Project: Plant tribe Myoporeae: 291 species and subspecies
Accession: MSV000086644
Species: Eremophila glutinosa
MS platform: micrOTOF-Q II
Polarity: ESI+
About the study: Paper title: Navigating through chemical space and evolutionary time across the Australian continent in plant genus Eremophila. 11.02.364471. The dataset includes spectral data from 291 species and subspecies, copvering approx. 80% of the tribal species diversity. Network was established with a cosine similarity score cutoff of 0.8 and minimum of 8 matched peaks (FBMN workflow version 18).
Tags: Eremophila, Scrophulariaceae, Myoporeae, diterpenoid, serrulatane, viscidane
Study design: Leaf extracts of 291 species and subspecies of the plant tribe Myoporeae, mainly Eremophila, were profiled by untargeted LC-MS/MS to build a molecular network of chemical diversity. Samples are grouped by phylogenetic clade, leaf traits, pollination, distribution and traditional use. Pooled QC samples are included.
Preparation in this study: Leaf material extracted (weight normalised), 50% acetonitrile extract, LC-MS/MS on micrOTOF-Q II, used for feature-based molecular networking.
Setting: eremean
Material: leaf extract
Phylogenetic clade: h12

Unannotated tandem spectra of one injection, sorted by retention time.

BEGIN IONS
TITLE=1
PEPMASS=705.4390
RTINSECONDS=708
149.060 4
187.112 4
205.124 18
243.138 5
259.170 4
261.145 5
271.207 15
281.192 6
299.200 63
300.203 14
317.210 100
318.213 20
319.214 4
335.220 96
336.223 21
END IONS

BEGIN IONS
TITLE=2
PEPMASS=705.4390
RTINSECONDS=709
149.059 4
205.122 18
243.137 3
259.167 3
261.151 3
271.205 17
281.190 6
299.199 56
300.203 12
317.211 86
318.214 18
335.221 100
336.224 19
END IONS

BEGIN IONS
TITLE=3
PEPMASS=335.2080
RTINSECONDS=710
69.069 20
81.069 33
91.054 19
93.070 31
95.086 40
105.070 45
107.085 25
109.100 16
117.069 20
119.086 44
121.102 26
131.084 16
133.100 18
135.081 16
145.100 17
147.080 18
147.116 15
149.059 80
159.117 100
163.076 20
187.112 62
205.122 28
END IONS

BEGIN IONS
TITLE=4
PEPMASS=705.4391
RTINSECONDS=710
149.060 4
205.122 17
243.136 3
255.210 3
261.147 3
271.205 15
272.206 3
281.190 6
299.199 60
300.203 11
317.210 96
318.214 20
335.221 100
336.224 19
END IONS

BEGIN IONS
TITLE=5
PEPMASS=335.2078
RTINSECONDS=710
69.070 20
81.070 34
91.055 19
93.070 32
95.086 41
105.070 57
107.084 27
117.069 23
119.086 55
121.101 27
131.085 18
133.100 16
145.100 17
147.080 21
149.060 80
159.117 100
161.130 17
163.076 19
187.112 63
197.132 22
205.121 34
271.204 18
END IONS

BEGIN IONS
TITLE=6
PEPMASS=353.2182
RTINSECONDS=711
81.069 13
93.070 18
95.085 28
105.069 27
135.082 15
139.110 14
147.117 14
149.058 17
159.118 34
163.111 16
177.127 30
185.135 13
187.113 31
195.115 19
199.145 15
205.121 38
213.128 100
214.132 18
219.139 13
271.206 23
299.199 95
300.201 24
END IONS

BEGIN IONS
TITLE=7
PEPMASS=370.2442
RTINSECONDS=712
93.069 11
95.086 19
119.085 16
121.101 12
149.060 38
159.115 41
161.131 9
163.072 10
163.109 9
177.127 21
187.112 28
188.116 10
205.124 56
206.127 8
213.129 26
231.138 12
253.193 10
271.202 26
281.190 18
299.199 100
300.200 16
317.211 9
END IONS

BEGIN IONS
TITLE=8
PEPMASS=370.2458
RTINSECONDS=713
93.069 9
95.084 15
105.069 11
119.086 11
121.102 8
149.061 28
151.071 12
159.117 37
177.126 23
187.113 32
197.126 8
205.122 44
206.124 8
213.127 29
215.149 9
231.134 10
253.195 10
271.204 24
281.193 16
299.200 100
300.203 25
317.207 13
END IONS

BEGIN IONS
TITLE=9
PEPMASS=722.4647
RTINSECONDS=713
299.199 6
317.210 10
335.222 38
336.224 8
353.232 100
354.236 24
355.235 3
370.254 5
END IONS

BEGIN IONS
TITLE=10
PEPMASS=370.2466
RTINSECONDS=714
81.070 7
95.086 9
107.086 8
119.089 8
121.101 6
149.060 17
159.118 21
161.131 8
177.129 16
187.111 26
205.123 36
213.128 30
214.129 6
231.136 6
243.138 9
253.195 8
271.206 15
281.188 13
289.218 8
299.200 100
300.203 26
317.207 11
END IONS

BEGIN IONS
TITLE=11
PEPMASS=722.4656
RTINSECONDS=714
299.199 5
317.207 10
335.221 32
336.221 7
353.232 100
354.233 26
370.258 8
END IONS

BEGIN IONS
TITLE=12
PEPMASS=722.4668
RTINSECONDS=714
299.198 4
317.208 8
335.221 33
336.225 7
353.232 100
354.235 21
370.253 7
END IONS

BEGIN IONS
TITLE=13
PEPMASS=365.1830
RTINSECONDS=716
81.068 24
93.070 20
95.085 24
121.066 34
133.065 20
133.100 19
139.112 26
143.089 25
145.100 67
161.095 20
171.079 28
173.059 22
173.097 100
177.128 27
189.091 45
199.078 30
217.086 71
265.156 24
267.178 33
283.165 38
293.151 30
311.162 40
END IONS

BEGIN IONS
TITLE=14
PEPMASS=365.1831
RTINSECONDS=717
81.069 30
105.069 32
121.062 40
139.110 20
143.084 36
145.102 86
146.106 25
147.115 19
155.087 30
157.099 22
171.083 49
173.097 91
175.111 21
189.089 48
199.075 71
217.087 100
255.170 19
265.161 22
267.173 29
283.166 41
293.153 20
311.165 34
END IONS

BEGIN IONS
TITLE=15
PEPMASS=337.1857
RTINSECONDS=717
81.069 32
91.056 22
93.070 31
95.085 30
105.068 42
119.085 75
121.101 25
145.101 53
147.081 100
149.058 46
149.132 25
159.118 72
163.113 33
173.095 25
187.113 28
191.105 25
197.132 30
205.123 23
213.125 23
241.161 23
283.168 25
285.185 29
END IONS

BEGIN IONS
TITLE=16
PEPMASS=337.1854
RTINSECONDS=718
81.069 37
93.072 24
95.085 22
105.070 56
119.085 79
121.104 29
133.099 23
143.086 20
145.101 36
147.081 100
149.060 34
157.101 21
159.117 58
160.118 24
163.113 28
177.126 24
187.111 29
189.088 24
197.135 25
213.131 23
283.168 31
285.185 24
END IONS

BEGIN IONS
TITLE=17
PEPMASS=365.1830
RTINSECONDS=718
81.071 24
95.084 27
121.064 44
139.113 34
143.087 36
145.100 71
147.114 33
159.113 24
161.059 25
171.080 63
173.097 100
175.110 31
177.127 31
189.089 34
199.075 45
217.086 86
265.161 33
267.177 42
283.174 43
285.185 29
293.157 26
311.169 28
END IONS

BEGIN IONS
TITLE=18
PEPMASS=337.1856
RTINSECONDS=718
81.068 17
83.084 15
91.054 16
93.071 16
95.088 20
105.070 31
107.087 17
119.086 69
121.105 18
145.099 30
147.080 100
149.060 29
157.103 19
159.119 51
160.117 16
163.111 24
177.125 17
197.129 19
213.127 20
243.138 17
283.169 27
285.188 17
END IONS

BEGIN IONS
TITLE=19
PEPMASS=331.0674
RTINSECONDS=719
69.068 6
81.069 5
93.072 8
105.069 9
107.088 7
121.064 12
121.106 8
129.077 6
135.077 6
145.100 10
147.117 6
157.111 7
161.096 7
173.091 7
175.113 7
183.117 6
189.094 6
211.120 7
217.090 9
285.040 6
316.056 100
317.059 16
END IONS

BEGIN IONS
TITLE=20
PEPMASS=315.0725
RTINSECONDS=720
168.005 4
300.062 100
301.065 15
END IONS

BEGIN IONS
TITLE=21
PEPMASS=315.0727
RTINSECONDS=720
168.007 4
300.062 100
301.067 16
END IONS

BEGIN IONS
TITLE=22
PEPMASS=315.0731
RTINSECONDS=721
168.006 4
300.063 100
301.064 17
END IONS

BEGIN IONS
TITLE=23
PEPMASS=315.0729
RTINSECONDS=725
168.006 3
300.062 100
301.065 17
END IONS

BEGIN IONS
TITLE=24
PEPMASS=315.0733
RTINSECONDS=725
168.005 4
300.062 100
301.066 15
END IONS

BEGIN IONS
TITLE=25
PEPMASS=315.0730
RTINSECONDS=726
168.005 4
300.063 100
301.067 15
END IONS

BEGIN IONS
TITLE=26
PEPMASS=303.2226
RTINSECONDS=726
81.069 14
95.090 9
101.062 6
105.070 12
107.094 6
119.096 9
133.111 7
135.044 7
137.013 6
153.013 6
165.018 6
188.162 8
230.046 7
243.174 7
247.023 6
259.065 11
270.042 6
286.054 6
301.069 100
END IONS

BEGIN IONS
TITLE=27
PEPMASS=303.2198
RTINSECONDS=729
67.053 10
69.032 7
79.053 8
81.070 8
95.085 29
97.105 8
105.068 15
105.091 7
109.101 12
119.088 20
123.117 13
131.088 13
133.103 27
137.099 7
147.123 12
161.131 18
187.140 9
258.067 10
286.063 8
287.044 23
301.068 100
303.223 10
END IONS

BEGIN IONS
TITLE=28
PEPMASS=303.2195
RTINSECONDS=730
67.053 12
81.076 8
93.067 12
95.084 35
105.071 16
107.086 30
109.099 14
121.097 9
133.104 19
137.047 11
157.100 8
159.118 14
161.134 11
175.147 9
201.167 13
229.069 9
230.059 13
231.113 13
243.195 8
258.048 12
286.039 12
301.068 100
END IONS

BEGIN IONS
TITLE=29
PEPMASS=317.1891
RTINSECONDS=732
93.071 6
95.084 8
105.068 4
119.086 6
121.062 5
121.102 6
137.037 5
145.107 4
147.077 3
149.059 4
159.115 10
168.009 4
171.121 3
185.132 4
187.114 5
203.064 3
273.128 4
299.198 7
300.065 100
301.069 89
302.071 14
315.088 31
END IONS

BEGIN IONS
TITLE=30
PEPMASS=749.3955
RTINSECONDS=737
193.121 20
211.131 21
285.186 22
301.185 15
303.197 22
311.163 21
313.184 27
314.184 16
315.190 19
319.193 16
329.179 57
330.172 13
331.186 32
333.204 17
347.184 87
348.190 23
349.199 26
365.194 36
715.373 13
731.408 100
732.414 34
733.399 16
END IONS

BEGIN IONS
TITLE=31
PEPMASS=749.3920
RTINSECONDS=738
175.110 15
193.124 13
211.131 33
285.183 29
303.200 17
304.188 13
311.159 21
311.201 12
313.177 22
315.195 12
329.174 54
330.178 24
331.189 46
332.184 13
333.207 23
347.184 96
348.190 24
349.200 20
365.194 45
731.393 100
732.398 68
733.404 13
END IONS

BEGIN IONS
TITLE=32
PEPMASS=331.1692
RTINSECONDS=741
316.057 100
317.059 18
END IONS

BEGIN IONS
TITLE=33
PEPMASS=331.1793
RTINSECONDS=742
316.057 100
317.063 15
END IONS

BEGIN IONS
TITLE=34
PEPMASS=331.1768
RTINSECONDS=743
315.045 3
316.058 100
317.061 19
END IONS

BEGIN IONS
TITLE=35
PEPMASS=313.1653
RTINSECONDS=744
95.048 5
105.068 5
107.089 5
109.061 6
117.073 5
119.090 5
131.083 8
142.077 5
147.107 11
149.060 8
157.103 7
161.094 9
185.101 5
185.127 8
193.096 6
203.102 5
229.142 6
251.159 6
257.180 5
300.061 100
301.070 8
301.214 6
END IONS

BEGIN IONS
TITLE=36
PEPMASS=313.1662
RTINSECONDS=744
91.052 7
93.069 12
109.068 9
119.086 11
121.067 10
121.098 7
131.082 7
147.083 9
157.098 13
159.116 20
161.097 11
173.056 8
173.108 9
175.073 7
175.106 15
185.095 8
185.137 10
189.095 10
203.103 8
229.123 12
300.064 100
301.059 16
END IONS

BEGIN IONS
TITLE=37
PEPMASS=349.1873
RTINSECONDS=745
81.069 35
93.070 42
95.085 34
105.072 49
107.085 28
109.062 33
119.084 32
121.065 39
121.100 23
131.083 25
135.080 43
143.086 26
147.080 44
147.115 46
157.100 100
159.120 39
175.109 74
185.096 38
185.131 58
203.107 58
211.109 32
229.123 48
END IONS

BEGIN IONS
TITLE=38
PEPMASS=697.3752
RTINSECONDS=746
157.097 4
159.116 7
175.111 5
203.106 4
229.126 5
267.172 15
285.185 6
295.168 49
296.173 8
313.180 40
314.183 10
331.188 100
332.194 26
333.200 4
349.203 7
350.202 3
END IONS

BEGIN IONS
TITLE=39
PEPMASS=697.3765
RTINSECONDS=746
157.099 4
159.116 6
175.110 5
203.105 4
267.170 10
268.176 4
285.182 7
295.169 44
296.169 11
313.178 42
314.187 9
315.178 3
331.189 100
332.194 26
333.197 3
349.207 6
END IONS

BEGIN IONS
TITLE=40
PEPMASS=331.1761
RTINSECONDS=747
81.070 46
91.054 34
93.069 62
95.048 36
105.070 59
107.086 27
109.065 40
119.086 40
121.064 43
131.085 34
143.087 27
147.081 54
147.117 37
157.101 100
159.117 48
175.111 71
185.097 29
185.133 68
203.105 34
211.111 32
229.120 45
316.056 76
END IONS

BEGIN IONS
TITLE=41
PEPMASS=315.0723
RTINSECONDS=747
285.041 3
299.055 4
300.062 100
301.065 19
END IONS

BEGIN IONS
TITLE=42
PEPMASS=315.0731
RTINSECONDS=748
285.039 4
299.056 4
300.062 100
301.065 16
END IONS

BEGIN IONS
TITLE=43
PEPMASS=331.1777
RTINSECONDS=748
81.069 49
91.054 35
93.070 69
95.049 44
105.070 69
107.085 45
119.084 34
121.065 43
131.085 41
135.080 34
143.084 42
145.103 32
147.080 62
147.119 35
157.100 100
159.115 62
175.111 97
185.097 33
185.132 72
203.107 36
229.120 37
316.055 38
END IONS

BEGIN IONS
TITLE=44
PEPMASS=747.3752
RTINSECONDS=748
191.103 14
283.172 20
285.177 15
301.179 39
302.177 20
311.171 26
315.182 18
327.160 25
329.171 74
330.178 26
331.194 18
333.198 16
345.174 38
347.187 72
348.181 26
349.200 16
363.179 18
365.187 22
366.203 16
729.379 100
730.370 34
731.372 23
END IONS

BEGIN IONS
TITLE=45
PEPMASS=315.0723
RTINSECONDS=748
285.038 4
299.055 4
300.062 100
301.065 16
END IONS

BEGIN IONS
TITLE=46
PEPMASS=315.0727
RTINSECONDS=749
285.040 4
299.054 3
300.062 100
301.065 17
END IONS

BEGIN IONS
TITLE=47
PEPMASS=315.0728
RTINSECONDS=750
285.039 5
299.055 4
300.062 100
301.066 16
END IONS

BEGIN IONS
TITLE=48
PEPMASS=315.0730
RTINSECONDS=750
285.039 4
299.056 4
300.062 100
301.066 18
END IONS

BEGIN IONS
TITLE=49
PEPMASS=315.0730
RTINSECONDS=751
285.038 4
299.054 4
300.062 100
301.066 16
END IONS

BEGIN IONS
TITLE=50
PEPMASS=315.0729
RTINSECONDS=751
285.040 4
299.054 4
300.062 100
301.065 17
END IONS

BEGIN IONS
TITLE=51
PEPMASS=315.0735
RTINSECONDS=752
285.039 4
299.054 4
300.062 100
301.065 16
END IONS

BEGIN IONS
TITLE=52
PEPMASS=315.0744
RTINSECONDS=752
285.038 4
299.055 4
300.062 100
301.065 16
END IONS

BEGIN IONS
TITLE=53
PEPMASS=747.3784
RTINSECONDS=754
193.116 10
211.129 28
283.169 21
301.177 51
303.200 13
311.161 47
312.161 10
313.169 10
315.195 9
319.192 10
329.179 100
330.178 30
331.191 13
333.202 16
347.184 90
348.189 21
349.232 11
365.191 32
366.203 10
729.384 76
730.383 29
731.385 13
END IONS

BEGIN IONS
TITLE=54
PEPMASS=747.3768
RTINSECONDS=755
211.133 18
283.173 15
285.183 14
301.178 36
302.182 18
303.195 10
311.165 32
313.185 12
319.185 17
327.158 10
329.174 100
330.180 19
331.193 14
332.179 9
345.163 13
347.184 86
348.185 13
365.193 23
366.201 12
729.383 67
730.378 37
731.403 13
END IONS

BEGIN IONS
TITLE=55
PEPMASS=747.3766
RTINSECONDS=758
177.126 29
211.131 38
283.171 48
285.183 25
299.164 37
301.180 73
303.193 24
311.159 31
313.179 44
327.159 54
329.176 100
331.188 62
345.170 92
347.181 89
349.196 31
363.175 43
365.194 48
693.365 36
729.384 76
730.392 37
731.395 89
732.398 34
END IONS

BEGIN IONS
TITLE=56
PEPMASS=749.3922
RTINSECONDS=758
177.128 20
211.132 40
283.173 24
285.186 29
301.178 50
303.191 24
311.164 26
313.183 38
327.158 34
329.177 63
331.185 61
332.196 27
345.173 34
346.177 25
347.181 90
348.196 24
349.199 27
365.191 45
729.389 31
730.392 33
731.399 100
732.405 52
END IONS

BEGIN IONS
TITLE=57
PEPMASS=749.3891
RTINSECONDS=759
177.127 16
211.135 28
285.185 13
301.179 50
303.191 14
311.156 16
313.178 13
319.186 15
327.160 20
328.157 13
329.173 40
331.189 40
345.167 34
346.176 19
347.184 57
348.184 16
349.202 19
365.199 28
729.395 15
730.381 18
731.399 100
732.402 38
END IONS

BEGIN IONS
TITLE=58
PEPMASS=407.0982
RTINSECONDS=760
91.054 100
92.059 6
107.049 8
147.119 5
149.021 22
153.020 49
155.030 4
195.028 4
215.070 20
216.076 3
243.064 80
244.066 18
271.059 35
272.062 5
289.077 24
290.070 11
295.159 4
END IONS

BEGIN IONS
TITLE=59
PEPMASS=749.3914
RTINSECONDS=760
211.132 28
285.185 18
301.181 29
303.193 22
309.138 12
311.168 12
313.187 22
327.158 16
329.172 40
331.188 25
345.167 23
346.166 16
347.187 54
348.188 17
349.207 13
363.177 12
365.193 21
694.358 18
713.393 15
730.384 12
731.384 100
732.395 38
END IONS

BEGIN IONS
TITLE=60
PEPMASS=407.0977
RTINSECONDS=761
91.054 100
92.056 10
107.050 6
149.023 12
153.018 46
195.026 8
215.070 16
216.075 3
243.066 73
244.068 8
245.071 3
271.059 31
272.066 8
289.070 21
290.071 5
END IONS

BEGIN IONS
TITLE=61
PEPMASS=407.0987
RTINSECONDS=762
91.055 100
92.058 9
107.047 7
149.025 15
153.019 47
154.019 3
195.027 8
215.070 18
216.072 4
243.064 77
244.071 15
271.061 35
272.061 6
289.069 28
290.075 4
END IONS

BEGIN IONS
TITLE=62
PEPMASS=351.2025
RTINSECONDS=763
81.070 43
93.070 52
95.085 41
105.071 46
107.083 33
121.066 32
131.087 31
133.102 26
139.110 30
147.116 31
149.132 30
157.102 75
159.116 86
175.111 55
177.126 100
185.096 25
185.133 28
203.107 44
213.126 30
231.135 57
269.186 64
297.182 49
END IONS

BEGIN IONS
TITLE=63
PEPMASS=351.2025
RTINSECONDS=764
81.070 45
93.070 54
95.085 48
105.069 44
119.087 26
131.085 35
135.080 26
135.115 26
147.117 33
149.133 29
157.100 84
159.116 100
163.109 28
175.111 51
177.125 82
185.095 32
203.106 45
213.126 44
231.137 66
251.179 34
269.189 71
297.182 43
END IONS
